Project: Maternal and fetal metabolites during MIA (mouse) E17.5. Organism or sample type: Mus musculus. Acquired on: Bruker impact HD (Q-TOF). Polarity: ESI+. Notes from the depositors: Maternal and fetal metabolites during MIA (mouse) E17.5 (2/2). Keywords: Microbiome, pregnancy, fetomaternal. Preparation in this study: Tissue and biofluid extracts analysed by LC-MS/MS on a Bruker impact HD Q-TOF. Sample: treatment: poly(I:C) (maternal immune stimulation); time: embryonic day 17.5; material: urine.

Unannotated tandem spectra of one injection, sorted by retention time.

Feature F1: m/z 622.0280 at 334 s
| m/z | rel. int. |
|---|---|
| 179.007 | 8 |
| 264.934 | 7 |
| 267.934 | 11 |
| 289.946 | 7 |
| 331.963 | 8 |
| 367.030 | 8 |
| 373.975 | 13 |
| 428.844 | 10 |
| 428.920 | 7 |
| 458.153 | 8 |
| 472.861 | 7 |
| 500.294 | 10 |
| 540.003 | 17 |
| 622.029 | 100 |

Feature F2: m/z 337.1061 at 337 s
| m/z | rel. int. |
|---|---|
| 134.018 | 7 |
| 140.902 | 7 |
| 155.014 | 9 |
| 158.931 | 6 |
| 165.095 | 8 |
| 233.056 | 7 |
| 243.977 | 8 |
| 254.045 | 7 |
| 259.019 | 7 |
| 292.939 | 9 |
| 293.028 | 9 |
| 332.996 | 7 |
| 335.154 | 9 |
| 337.105 | 100 |

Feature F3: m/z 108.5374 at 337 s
| m/z | rel. int. |
|---|---|
| 86.007 | 80 |
| 87.004 | 100 |
| 95.011 | 56 |
| 96.010 | 60 |
| 107.026 | 69 |

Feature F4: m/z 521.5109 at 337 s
| m/z | rel. int. |
|---|---|
| 159.083 | 11 |
| 212.915 | 11 |
| 233.974 | 12 |
| 241.144 | 13 |
| 349.015 | 16 |
| 355.671 | 16 |
| 414.913 | 17 |
| 454.920 | 11 |
| 454.946 | 16 |
| 498.498 | 98 |
| 498.600 | 12 |
| 507.495 | 100 |
| 507.996 | 17 |
| 509.008 | 14 |

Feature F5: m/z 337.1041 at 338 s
| m/z | rel. int. |
|---|---|
| 80.946 | 6 |
| 118.036 | 7 |
| 144.997 | 7 |
| 149.128 | 14 |
| 193.038 | 5 |
| 228.950 | 6 |
| 268.920 | 6 |
| 273.090 | 6 |
| 293.160 | 6 |
| 304.116 | 6 |
| 335.137 | 12 |
| 335.200 | 7 |
| 335.219 | 9 |
| 337.108 | 100 |

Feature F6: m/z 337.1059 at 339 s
| m/z | rel. int. |
|---|---|
| 85.028 | 8 |
| 103.057 | 12 |
| 161.030 | 11 |
| 188.121 | 10 |
| 193.002 | 13 |
| 198.086 | 13 |
| 204.918 | 7 |
| 210.931 | 10 |
| 214.948 | 12 |
| 255.071 | 5 |
| 275.157 | 5 |
| 281.930 | 4 |
| 294.926 | 10 |
| 337.106 | 100 |

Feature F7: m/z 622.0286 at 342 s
| m/z | rel. int. |
|---|---|
| 129.099 | 8 |
| 265.907 | 6 |
| 283.868 | 7 |
| 310.154 | 7 |
| 311.952 | 6 |
| 314.941 | 6 |
| 331.947 | 10 |
| 349.961 | 6 |
| 383.013 | 6 |
| 455.987 | 6 |
| 498.902 | 7 |
| 540.007 | 6 |
| 604.248 | 6 |
| 622.031 | 100 |

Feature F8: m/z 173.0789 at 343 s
| m/z | rel. int. |
|---|---|
| 122.018 | 9 |
| 127.001 | 6 |
| 130.988 | 3 |
| 132.000 | 7 |
| 144.002 | 9 |
| 149.924 | 7 |
| 149.942 | 11 |
| 150.014 | 100 |
| 154.941 | 7 |
| 154.996 | 5 |
| 158.068 | 8 |
| 159.054 | 7 |
| 160.079 | 9 |
| 173.079 | 77 |

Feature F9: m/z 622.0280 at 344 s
| m/z | rel. int. |
|---|---|
| 170.970 | 10 |
| 248.968 | 6 |
| 274.935 | 5 |
| 289.998 | 6 |
| 301.924 | 7 |
| 327.961 | 6 |
| 431.949 | 6 |
| 443.018 | 7 |
| 448.675 | 7 |
| 475.999 | 6 |
| 477.991 | 6 |
| 540.018 | 6 |
| 617.365 | 6 |
| 622.029 | 100 |

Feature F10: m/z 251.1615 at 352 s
| m/z | rel. int. |
|---|---|
| 113.091 | 12 |
| 120.077 | 12 |
| 133.972 | 9 |
| 140.140 | 11 |
| 159.117 | 9 |
| 173.007 | 14 |
| 212.989 | 13 |
| 236.166 | 6 |
| 243.026 | 14 |
| 251.162 | 100 |

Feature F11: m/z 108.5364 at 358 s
| m/z | rel. int. |
|---|---|
| 86.009 | 11 |
| 87.004 | 20 |
| 98.513 | 100 |

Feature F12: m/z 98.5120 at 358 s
| m/z | rel. int. |
|---|---|
| 77.949 | 47 |
| 86.010 | 29 |
| 87.006 | 64 |
| 87.900 | 15 |
| 95.032 | 22 |
| 96.012 | 100 |
| 97.005 | 31 |

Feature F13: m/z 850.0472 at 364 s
| m/z | rel. int. |
|---|---|
| 83.032 | 8 |
| 175.989 | 12 |
| 245.934 | 12 |
| 248.916 | 10 |
| 319.923 | 8 |
| 355.155 | 8 |
| 523.949 | 9 |
| 595.220 | 9 |
| 666.743 | 8 |
| 766.913 | 8 |
| 807.912 | 13 |
| 807.994 | 100 |
| 809.002 | 31 |
| 850.047 | 43 |

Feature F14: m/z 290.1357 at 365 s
| m/z | rel. int. |
|---|---|
| 83.088 | 12 |
| 120.908 | 12 |
| 192.993 | 10 |
| 198.932 | 13 |
| 219.015 | 12 |
| 220.930 | 12 |
| 220.954 | 9 |
| 236.884 | 10 |
| 246.959 | 6 |
| 268.107 | 23 |
| 273.748 | 20 |
| 290.136 | 100 |

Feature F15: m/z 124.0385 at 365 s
| m/z | rel. int. |
|---|---|
| 113.969 | 23 |
| 124.039 | 100 |

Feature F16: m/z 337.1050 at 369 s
| m/z | rel. int. |
|---|---|
| 148.020 | 8 |
| 214.916 | 10 |
| 219.015 | 10 |
| 224.878 | 6 |
| 234.913 | 7 |
| 271.983 | 6 |
| 275.051 | 6 |
| 277.155 | 6 |
| 292.965 | 6 |
| 314.974 | 7 |
| 317.203 | 6 |
| 320.185 | 8 |
| 335.223 | 29 |
| 337.104 | 100 |

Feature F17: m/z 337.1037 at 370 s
| m/z | rel. int. |
|---|---|
| 107.093 | 13 |
| 123.046 | 12 |
| 151.096 | 9 |
| 153.129 | 8 |
| 169.983 | 10 |
| 177.163 | 12 |
| 178.980 | 9 |
| 250.899 | 13 |
| 278.075 | 10 |
| 295.008 | 9 |
| 296.949 | 9 |
| 310.965 | 9 |
| 335.228 | 28 |
| 337.105 | 100 |

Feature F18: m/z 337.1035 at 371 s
| m/z | rel. int. |
|---|---|
| 80.948 | 7 |
| 83.022 | 12 |
| 155.082 | 5 |
| 176.969 | 8 |
| 179.175 | 5 |
| 215.032 | 6 |
| 230.884 | 5 |
| 237.146 | 5 |
| 284.151 | 7 |
| 284.936 | 5 |
| 308.924 | 5 |
| 319.288 | 7 |
| 335.221 | 14 |
| 337.105 | 100 |

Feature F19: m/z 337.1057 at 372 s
| m/z | rel. int. |
|---|---|
| 137.057 | 7 |
| 194.074 | 7 |
| 219.949 | 8 |
| 224.874 | 6 |
| 242.937 | 16 |
| 254.922 | 8 |
| 280.926 | 8 |
| 289.178 | 10 |
| 293.171 | 8 |
| 305.951 | 8 |
| 317.196 | 6 |
| 335.099 | 7 |
| 335.223 | 45 |
| 337.106 | 100 |

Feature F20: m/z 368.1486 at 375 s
| m/z | rel. int. |
|---|---|
| 95.085 | 13 |
| 148.005 | 76 |
| 149.999 | 19 |
| 162.912 | 16 |
| 179.143 | 33 |
| 180.152 | 11 |
| 194.166 | 12 |
| 219.140 | 14 |
| 225.117 | 15 |
| 286.885 | 11 |
| 287.128 | 15 |
| 325.945 | 10 |
| 342.882 | 14 |
| 368.152 | 100 |

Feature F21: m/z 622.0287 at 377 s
| m/z | rel. int. |
|---|---|
| 184.088 | 8 |
| 218.164 | 8 |
| 227.940 | 8 |
| 246.901 | 7 |
| 289.946 | 9 |
| 328.161 | 7 |
| 339.291 | 7 |
| 351.945 | 7 |
| 375.947 | 8 |
| 437.054 | 10 |
| 457.010 | 7 |
| 540.003 | 8 |
| 543.281 | 7 |
| 622.029 | 100 |

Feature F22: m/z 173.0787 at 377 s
| m/z | rel. int. |
|---|---|
| 92.953 | 11 |
| 131.999 | 11 |
| 148.980 | 12 |
| 150.014 | 30 |
| 152.001 | 10 |
| 159.055 | 12 |
| 173.079 | 100 |

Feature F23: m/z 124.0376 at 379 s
| m/z | rel. int. |
|---|---|
| 109.040 | 19 |
| 113.025 | 28 |
| 113.964 | 17 |
| 124.039 | 100 |

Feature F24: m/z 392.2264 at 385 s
| m/z | rel. int. |
|---|---|
| 90.979 | 8 |
| 113.060 | 100 |
| 114.064 | 7 |
| 163.071 | 7 |
| 223.137 | 5 |
| 292.922 | 8 |
| 297.977 | 6 |
| 330.975 | 7 |
| 332.964 | 12 |
| 352.962 | 5 |
| 366.843 | 8 |
| 375.201 | 5 |
| 376.202 | 6 |
| 392.232 | 34 |

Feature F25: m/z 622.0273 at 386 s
| m/z | rel. int. |
|---|---|
| 83.021 | 7 |
| 158.958 | 7 |
| 289.951 | 8 |
| 292.013 | 7 |
| 349.976 | 10 |
| 411.980 | 7 |
| 475.998 | 8 |
| 477.989 | 8 |
| 517.065 | 10 |
| 536.770 | 8 |
| 540.014 | 14 |
| 558.008 | 8 |
| 619.839 | 8 |
| 622.027 | 100 |

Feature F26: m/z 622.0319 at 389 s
| m/z | rel. int. |
|---|---|
| 298.953 | 6 |
| 301.144 | 6 |
| 316.954 | 7 |
| 351.960 | 8 |
| 376.965 | 10 |
| 421.914 | 6 |
| 474.544 | 6 |
| 503.000 | 7 |
| 514.016 | 7 |
| 536.900 | 8 |
| 540.012 | 9 |
| 566.908 | 5 |
| 579.916 | 7 |
| 622.027 | 100 |

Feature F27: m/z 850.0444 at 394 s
| m/z | rel. int. |
|---|---|
| 102.057 | 4 |
| 135.004 | 4 |
| 246.918 | 5 |
| 258.138 | 4 |
| 354.848 | 4 |
| 542.814 | 4 |
| 655.989 | 4 |
| 675.976 | 12 |
| 781.364 | 5 |
| 807.745 | 4 |
| 807.948 | 9 |
| 808.003 | 100 |
| 808.988 | 10 |
| 850.050 | 23 |

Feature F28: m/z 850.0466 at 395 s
| m/z | rel. int. |
|---|---|
| 129.100 | 5 |
| 227.001 | 5 |
| 233.908 | 6 |
| 368.788 | 5 |
| 416.957 | 5 |
| 584.958 | 5 |
| 657.913 | 5 |
| 675.974 | 9 |
| 807.859 | 11 |
| 808.003 | 100 |
| 808.997 | 9 |
| 809.043 | 5 |
| 846.226 | 6 |
| 850.049 | 26 |

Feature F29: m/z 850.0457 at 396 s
| m/z | rel. int. |
|---|---|
| 95.062 | 4 |
| 125.112 | 4 |
| 240.855 | 4 |
| 251.140 | 4 |
| 299.927 | 4 |
| 543.951 | 4 |
| 548.680 | 4 |
| 563.918 | 5 |
| 654.367 | 4 |
| 675.984 | 7 |
| 676.994 | 4 |
| 808.003 | 100 |
| 809.010 | 18 |
| 850.045 | 14 |

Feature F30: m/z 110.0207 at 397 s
| m/z | rel. int. |
|---|---|
| 77.997 | 31 |
| 87.003 | 100 |
| 96.008 | 72 |
| 98.014 | 21 |
| 99.013 | 36 |
| 105.012 | 16 |
| 106.011 | 12 |
| 110.021 | 22 |
